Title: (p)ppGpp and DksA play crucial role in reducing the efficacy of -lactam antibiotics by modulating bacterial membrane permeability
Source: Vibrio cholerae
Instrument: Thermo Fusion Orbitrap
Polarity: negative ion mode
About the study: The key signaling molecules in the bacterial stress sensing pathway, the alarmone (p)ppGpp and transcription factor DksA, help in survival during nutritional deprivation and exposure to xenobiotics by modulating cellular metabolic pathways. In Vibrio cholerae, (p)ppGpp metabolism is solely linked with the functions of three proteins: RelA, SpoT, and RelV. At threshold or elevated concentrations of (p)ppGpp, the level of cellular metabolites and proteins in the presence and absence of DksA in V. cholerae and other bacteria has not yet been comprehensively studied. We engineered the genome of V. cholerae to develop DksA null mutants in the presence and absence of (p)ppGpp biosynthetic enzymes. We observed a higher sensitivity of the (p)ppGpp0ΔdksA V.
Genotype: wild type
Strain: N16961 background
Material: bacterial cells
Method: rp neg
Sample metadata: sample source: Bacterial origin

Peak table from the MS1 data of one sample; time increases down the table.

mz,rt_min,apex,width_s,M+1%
158.046,12.91,2.5e3,14,-
145.950,12.91,2.5e3,12,-
114.990,12.94,7.3e3,12,-
68.996,12.94,3.1e3,62,-
134.047,12.97,3.0e4,28,-
266.952,12.97,5.3e3,48,-
90.774,12.99,6.2e3,12,-
307.937,12.99,5.9e3,76,-
354.945,12.99,5.3e3,27,-
171.103,12.99,4.3e3,57,-
161.842,12.99,3.5e3,12,-
139.040,12.99,3.5e3,27,-
250.145,12.99,3.4e3,25,-
184.916,12.99,3.3e3,37,-
455.864,12.99,2.6e3,11,-
181.072,13.02,3.2e3,50,-
191.020,13.02,2.0e3,9,-
338.916,13.05,3.8e3,37,-
615.844,13.05,3.4e3,27,-
364.896,13.05,3.3e3,30,-
90.993,13.08,1.6e4,22,-
114.990,13.08,6.4e3,14,-
123.028,13.08,3.4e3,30,-
203.937,13.08,2.7e3,16,-
280.940,13.11,4.4e3,30,-
118.931,13.11,3.2e3,29,-
232.945,13.11,2.9e3,25,-
229.960,13.14,4.3e3,20,-
152.925,13.14,3.6e3,68,-
171.832,13.14,3.1e3,23,-
74.025,13.14,3.0e3,7,-
91.013,13.17,1.4e4,25,-
504.865,13.17,3.0e3,18,-
444.890,13.17,2.6e3,14,-
101.024,13.20,3.3e4,37,-
91.235,13.20,7.7e3,48,-
391.916,13.20,4.9e3,68,-
88.988,13.20,4.7e3,36,-
256.893,13.20,3.4e3,14,-
244.986,13.20,3.2e3,30,-
460.856,13.20,3.2e3,27,-
365.884,13.20,3.1e3,14,-
327.877,13.20,3.0e3,18,-
199.849,13.20,2.4e3,16,-
134.047,13.23,3.1e4,32,-
361.872,13.23,3.3e3,23,-
134.894,13.23,2.8e3,18,-
200.965,13.23,2.3e3,22,-
138.907,13.27,6.4e3,11,-
346.890,13.27,4.3e3,62,-
357.873,13.27,4.3e3,11,-
127.001,13.27,3.3e3,13,-
403.556,13.27,3.0e3,16,-
179.056,13.27,2.9e3,43,-
402.995,13.27,2.8e3,16,-
106.993,13.30,4.0e3,73,-
159.982,13.30,3.3e3,9,-
119.907,13.30,3.3e3,23,-
377.005,13.30,2.8e3,9,-
92.010,13.30,2.7e3,29,-
238.937,13.30,2.3e3,13,-
365.889,13.32,4.2e3,29,-
418.916,13.32,4.0e3,27,-
314.953,13.32,3.0e3,18,-
112.999,13.35,2.0e4,84,-
196.944,13.35,1.4e4,16,-
204.993,13.35,3.1e3,30,-
340.900,13.35,2.9e3,18,-
140.035,13.38,3.1e3,27,-
90.952,13.38,2.9e3,23,-
123.020,13.38,2.7e3,13,-
213.873,13.41,4.2e3,12,-
321.905,13.41,3.0e3,11,-
135.050,13.41,2.2e3,14,-
163.897,13.44,4.3e3,27,-
274.960,13.44,2.9e3,14,-
201.932,13.44,2.3e3,14,-
297.901,13.47,4.2e3,36,-
161.842,13.47,4.0e3,9,-
201.113,13.47,3.7e3,39,-
151.040,13.47,3.0e3,39,-
133.014,13.50,3.4e3,41,-
510.882,13.50,2.9e3,19,-
112.004,13.50,2.9e3,32,-
174.828,13.50,2.9e3,12,-
430.929,13.53,3.9e3,23,-
565.048,13.53,3.9e3,30,-
139.004,13.53,3.3e3,21,-
366.911,13.53,3.0e3,23,-
356.831,13.53,2.7e3,14,-
222.985,13.53,2.7e3,14,-
179.035,13.56,3.9e3,34,-
150.947,13.56,3.2e3,18,-
237.898,13.56,3.0e3,11,-
194.989,13.59,3.0e3,30,-
250.145,13.59,3.0e3,18,-
343.867,13.59,2.8e3,12,-
243.947,13.59,2.6e3,32,-
203.844,13.59,2.4e3,9,-
232.859,13.59,2.4e3,16,-
221.903,13.62,4.6e3,41,-
327.877,13.62,4.4e3,18,-
324.881,13.62,3.8e3,23,-
236.937,13.62,2.9e3,9,-
147.940,13.62,2.9e3,16,-
143.108,13.62,2.6e3,23,-
257.919,13.65,3.6e3,28,-
280.940,13.65,3.1e3,18,-
170.991,13.65,2.5e3,16,-
214.953,13.68,3.1e3,21,-
102.019,13.71,2.7e4,92,-
361.872,13.71,3.7e3,16,-
325.907,13.71,3.3e3,37,-
76.988,13.71,3.2e3,11,-
125.024,13.71,2.6e3,16,-
232.945,13.71,2.6e3,12,-
403.556,13.74,4.9e3,21,-
237.908,13.74,3.3e3,12,-
191.020,13.74,2.4e3,14,-
435.857,13.74,2.4e3,18,-
90.993,13.77,1.5e4,7,-
188.861,13.80,3.4e3,16,-
208.932,13.80,3.1e3,27,-
433.837,13.83,2.9e3,19,-
